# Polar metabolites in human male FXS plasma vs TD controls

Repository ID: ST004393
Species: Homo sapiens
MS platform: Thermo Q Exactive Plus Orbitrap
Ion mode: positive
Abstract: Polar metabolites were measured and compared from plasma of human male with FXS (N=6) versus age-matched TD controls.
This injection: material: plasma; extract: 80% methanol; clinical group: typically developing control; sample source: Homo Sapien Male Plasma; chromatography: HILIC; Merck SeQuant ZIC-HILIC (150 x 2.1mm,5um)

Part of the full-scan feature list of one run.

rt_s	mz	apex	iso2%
780	118.091	6.8e4	-
780	220.133	4.7e4	-
781	208.165	5.3e4	-
781	391.052	5.3e4	-
781	178.134	4.2e4	-
783	176.116	4.0e5	-
783	219.109	2.8e5	-
783	197.101	2.6e5	-
783	966.272	1.5e5	-
783	386.206	8.4e4	-
783	180.136	7.0e4	-
784	158.092	3.4e5	-
784	292.186	1.4e5	-
784	219.083	1.1e5	-
784	247.176	6.7e4	-
786	915.628	1.0e5	-
786	175.108	1.0e5	-
787	127.087	4.6e5	-
787	119.085	9.0e4	-
787	270.109	4.3e4	-
787	205.129	4.2e4	-
789	130.097	5.3e5	-
789	131.129	7.1e4	-
789	151.061	4.9e4	-
790	126.103	3.1e5	-
790	250.093	9.7e4	-
790	179.154	5.8e4	-
790	136.097	4.3e4	-
792	966.550	9.8e4	-
792	231.181	4.2e4	-
793	123.092	6.3e4	-
793	156.102	4.5e4	-
793	73.077	3.9e4	-
794	142.105	5.4e4	-
794	169.133	5.1e4	-
794	195.134	4.5e4	-
796	229.166	1.4e5	-
796	75.056	4.9e4	-
796	180.044	4.8e4	-
796	182.129	4.6e4	-
796	206.025	4.2e4	-
796	122.096	4.0e4	-
797	168.065	5.5e4	-
797	185.165	3.8e4	-
797	204.087	3.7e4	-
799	966.660	6.3e4	-
799	133.079	5.0e4	-
799	167.118	4.6e4	-
799	193.122	3.3e4	-
800	119.086	9.2e4	-
800	316.189	6.6e4	-
800	91.095	4.9e4	-
800	119.040	4.0e4	-
800	103.087	3.9e4	-
800	163.086	3.7e4	-
802	222.116	8.6e4	-
802	105.045	4.2e4	-
803	358.218	4.6e4	-
803	202.107	4.5e4	-
803	141.121	4.0e4	-
803	657.234	3.2e4	-
805	187.144	7.2e4	-
805	180.102	4.2e4	-
805	278.903	4.0e4	-
805	87.044	3.2e4	-
806	82.066	4.3e4	-
806	194.092	3.6e4	-
806	257.113	3.3e4	-
806	274.092	3.2e4	-
807	126.103	3.3e5	-
807	124.041	1.6e5	-
807	120.066	4.9e4	-
807	133.101	3.4e4	-
809	334.961	4.8e4	-
809	152.057	4.7e4	-
809	100.051	4.7e4	-
810	278.994	5.0e4	-
810	229.118	4.7e4	-
810	172.169	4.1e4	-
812	148.108	4.7e4	-
812	204.087	4.1e4	-
812	140.021	3.9e4	-
813	180.087	5.0e4	-
813	915.523	4.9e4	-
815	112.039	3.5e4	-
816	96.064	4.7e4	-
818	869.898	9.1e4	-
818	171.076	3.9e4	-
819	117.139	3.4e4	-
821	168.138	3.6e4	-
822	101.060	5.6e4	-
822	231.181	4.5e4	-
822	475.956	4.3e4	-
823	126.103	3.2e5	-
823	915.733	1.3e5	-
823	120.091	4.5e4	-
823	182.092	4.1e4	-
825	174.160	8.9e4	-
825	165.113	6.3e4	-
825	120.081	5.1e4	-
825	143.118	4.6e4	-
825	128.143	4.2e4	-
826	194.092	3.5e4	-
828	184.108	5.3e4	-
828	979.940	5.2e4	-
828	198.123	4.8e4	-
828	136.076	4.8e4	-
828	194.129	4.1e4	-
828	870.100	3.7e4	-
829	966.550	1.2e5	-
829	233.967	4.2e4	-
829	374.903	4.0e4	-
831	127.087	5.5e5	-
831	915.786	9.7e4	-
831	170.081	4.8e4	-
831	274.092	4.4e4	-
831	168.065	3.9e4	-
832	870.044	1.0e5	-
832	225.144	5.6e4	-
832	136.097	4.9e4	-
832	105.045	4.4e4	-
832	160.076	4.0e4	-
834	250.176	5.3e4	-
834	215.157	4.5e4	-
834	180.138	4.2e4	-
834	158.117	3.4e4	-
834	143.048	3.3e4	-
835	127.087	5.6e5	-
835	114.078	5.6e4	-
835	248.196	3.9e4	-
836	118.090	6.3e4	-
836	188.139	5.6e4	-
836	180.044	5.3e4	-
838	915.520	8.4e4	-
838	220.133	4.0e4	-
838	272.185	3.9e4	-
838	87.056	3.7e4	-
839	966.495	1.5e5	-
839	909.046	7.9e4	-
839	123.051	4.7e4	-
839	278.903	4.4e4	-
841	966.439	2.4e5	-
841	915.681	1.7e5	-
841	140.082	6.1e4	-
841	908.834	5.5e4	-
841	206.025	4.7e4	-
841	174.001	3.5e4	-
841	173.092	3.4e4	-
842	75.056	6.0e4	-
844	178.134	4.1e4	-
844	95.086	4.1e4	-
845	908.888	5.4e4	-
845	168.065	4.5e4	-
845	185.165	4.2e4	-
845	75.094	3.8e4	-
845	206.067	3.5e4	-
847	126.102	3.0e5	-
847	966.384	2.2e5	-
847	119.086	9.9e4	-
847	966.774	6.0e4	-
847	168.113	5.0e4	-
847	194.129	4.5e4	-
847	194.092	4.3e4	-
847	103.087	4.2e4	-
847	269.211	4.2e4	-
848	915.575	1.4e5	-
848	979.830	8.6e4	-
848	154.097	5.1e4	-
848	120.081	4.9e4	-
848	184.108	4.7e4	-
849	101.116	4.4e4	-
851	97.040	4.3e4	-
852	127.087	5.6e5	-
852	959.327	9.4e4	-
852	222.116	5.4e4	-
852	173.092	4.7e4	-
852	189.160	4.4e4	-
852	103.123	4.3e4	-
852	297.960	4.0e4	-
854	91.095	5.4e4	-
854	204.087	4.6e4	-
854	198.123	4.5e4	-
854	143.118	4.2e4	-
855	979.719	6.9e4	-
855	165.113	4.3e4	-
855	278.995	4.2e4	-
857	126.103	3.2e5	-
857	959.436	9.7e4	-
857	187.144	5.9e4	-
857	980.053	5.4e4	-
857	177.102	4.4e4	-
857	120.091	4.3e4	-
857	212.139	4.1e4	-
857	274.092	3.9e4	-
857	180.138	3.8e4	-
858	869.947	1.2e5	-
858	133.079	5.4e4	-
858	123.060	4.1e4	-
860	100.051	4.0e4	-
861	222.112	6.6e4	-
861	979.942	6.5e4	-
861	170.081	4.6e4	-
861	237.163	4.1e4	-
861	182.129	3.8e4	-
863	959.381	1.1e5	-
863	185.128	4.5e4	-
863	147.068	4.4e4	-
863	206.067	3.5e4	-
864	119.086	1.3e5	-
864	169.133	4.8e4	-
864	136.097	3.7e4	-
864	192.138	3.7e4	-
865	127.087	5.7e5	-
865	166.064	6.2e4	-
865	142.105	5.5e4	-
865	95.086	4.2e4	-
865	168.138	4.1e4	-
865	148.144	3.6e4	-
867	870.047	1.6e5	-
867	959.157	5.8e4	-
867	141.121	4.4e4	-
868	915.733	1.6e5	-
868	915.521	1.3e5	-
868	118.091	7.0e4	-
868	120.066	4.5e4	-
870	863.493	7.3e4	-
870	128.090	5.2e4	-
870	116.118	4.7e4	-
871	908.833	1.1e5	-
873	966.772	1.4e5	-
873	151.061	5.0e4	-
874	966.662	2.0e5	-
874	188.092	5.3e4	-
874	270.109	4.8e4	-
874	225.144	4.4e4	-
876	966.384	2.2e5	-
876	869.847	1.2e5	-
876	966.830	7.9e4	-
876	82.066	4.6e4	-
876	279.101	4.5e4	-
876	197.008	4.4e4	-
876	204.087	4.2e4	-
876	148.116	3.7e4	-
877	74.099	6.1e4	-
877	143.118	4.8e4	-
877	272.185	3.6e4	-
878	127.087	5.2e5	-
878	870.098	1.2e5	-
878	88.073	9.0e4	-
878	118.083	5.9e4	-
878	250.176	5.9e4	-
878	101.060	4.3e4	-
878	278.994	4.0e4	-
878	374.903	3.8e4	-
878	208.165	3.8e4	-
878	117.139	3.3e4	-
880	126.103	2.7e5	-
880	959.604	1.1e5	-
880	959.549	7.7e4	-
881	324.216	6.0e4	-
881	115.095	4.8e4	-
881	220.133	4.6e4	-
881	103.087	4.4e4	-
881	75.094	4.3e4	-
881	105.045	4.2e4	-
881	103.123	4.2e4	-
883	869.747	6.2e4	-
883	202.107	4.9e4	-
883	132.089	4.7e4	-
884	908.888	1.2e5	-
884	909.045	5.3e4	-
884	188.139	4.5e4	-
886	180.138	4.5e4	-
886	168.065	3.9e4	-
887	118.090	7.0e4	-
887	79.042	5.3e4	-
887	278.995	4.6e4	-
887	123.060	4.6e4	-
887	231.181	4.4e4	-
889	869.796	1.6e5	-
890	120.081	5.1e4	-
890	863.593	4.2e4	-
890	128.143	3.9e4	-
891	915.786	1.5e5	-
891	869.846	7.9e4	-
891	316.189	5.2e4	-
891	192.138	4.3e4	-
891	163.144	3.7e4	-
893	127.087	5.5e5	-
893	230.139	5.0e4	-
894	863.494	8.2e4	-
896	966.718	1.9e5	-
896	198.123	5.2e4	-
896	136.076	5.1e4	-
897	123.060	4.7e4	-
897	169.133	4.7e4	-
897	124.112	4.4e4	-
897	168.138	4.3e4	-
897	208.165	3.9e4	-
899	122.006	6.3e4	-
899	187.144	4.5e4	-
900	966.494	2.4e5	-
900	165.113	3.9e4	-
902	915.628	1.7e5	-
902	959.436	9.6e4	-
902	185.165	4.5e4	-
903	966.606	1.9e5	-
903	915.574	1.5e5	-
903	869.846	1.3e5	-
903	206.025	5.4e4	-
903	150.112	5.1e4	-
903	156.102	4.9e4	-
903	220.133	4.9e4	-
905	202.107	5.4e4	-
905	310.114	4.8e4	-
905	225.144	4.5e4	-
905	279.101	4.0e4	-
906	908.835	9.7e4	-
906	915.469	7.1e4	-
907	915.521	1.6e5	-
907	863.545	7.5e4	-
910	959.325	1.4e5	-
910	959.382	9.5e4	-
912	966.440	2.6e5	-
912	119.086	1.1e5	-
912	869.798	9.7e4	-
912	182.092	3.7e4	-
913	915.838	2.4e5	-
913	869.895	1.5e5	-
915	908.887	1.4e5	-
915	959.493	1.2e5	-
915	908.993	9.5e4	-
915	126.066	5.1e4	-
915	188.139	4.6e4	-
916	908.940	9.5e4	-
918	375.013	4.7e4	-
918	182.129	4.2e4	-
918	158.117	3.8e4	-
919	959.273	8.4e4	-
919	118.091	6.6e4	-
919	123.060	4.6e4	-
919	162.112	3.8e4	-
920	966.217	1.1e5	-
920	109.101	4.5e4	-
920	220.133	4.3e4	-
920	83.050	3.7e4	-
920	71.069	3.6e4	-
922	915.890	1.1e5	-
922	122.096	4.8e4	-
922	136.076	4.4e4	-
922	169.133	4.0e4	-
923	206.025	4.9e4	-
923	101.116	4.3e4	-
923	230.140	4.1e4	-
925	915.943	1.5e5	-
925	128.090	5.2e4	-
925	144.102	5.0e4	-
925	136.097	4.5e4	-
926	915.575	1.9e5	-
926	966.774	1.1e5	-
926	119.085	1.1e5	-
926	310.114	5.4e4	-
926	225.144	4.7e4	-
928	909.099	5.8e4	-
928	278.903	4.5e4	-
928	132.089	4.4e4	-
928	178.035	4.3e4	-
929	959.214	1.7e5	-
929	959.380	1.7e5	-
929	118.091	6.7e4	-
929	124.112	4.9e4	-
929	168.138	4.4e4	-
931	966.383	2.1e5	-
931	959.603	1.0e5	-
931	148.116	4.7e4	-
931	173.092	3.8e4	-
932	966.328	1.7e5	-
932	119.085	1.0e5	-
932	133.079	5.5e4	-
932	156.102	4.9e4	-
933	269.211	4.5e4	-
935	158.117	4.0e4	-
936	863.592	8.8e4	-
936	156.990	5.6e4	-
936	189.160	5.6e4	-
936	187.144	5.4e4	-
936	155.990	4.3e4	-
938	966.606	2.2e5	-
938	869.846	1.5e5	-
938	142.105	5.1e4	-
938	142.134	3.7e4	-
938	214.099	3.6e4	-
939	870.147	1.2e5	-
939	136.076	5.1e4	-
939	250.176	5.0e4	-
941	915.785	1.6e5	-
941	869.946	1.3e5	-
941	966.828	1.2e5	-
941	141.121	5.1e4	-
941	208.165	4.2e4	-
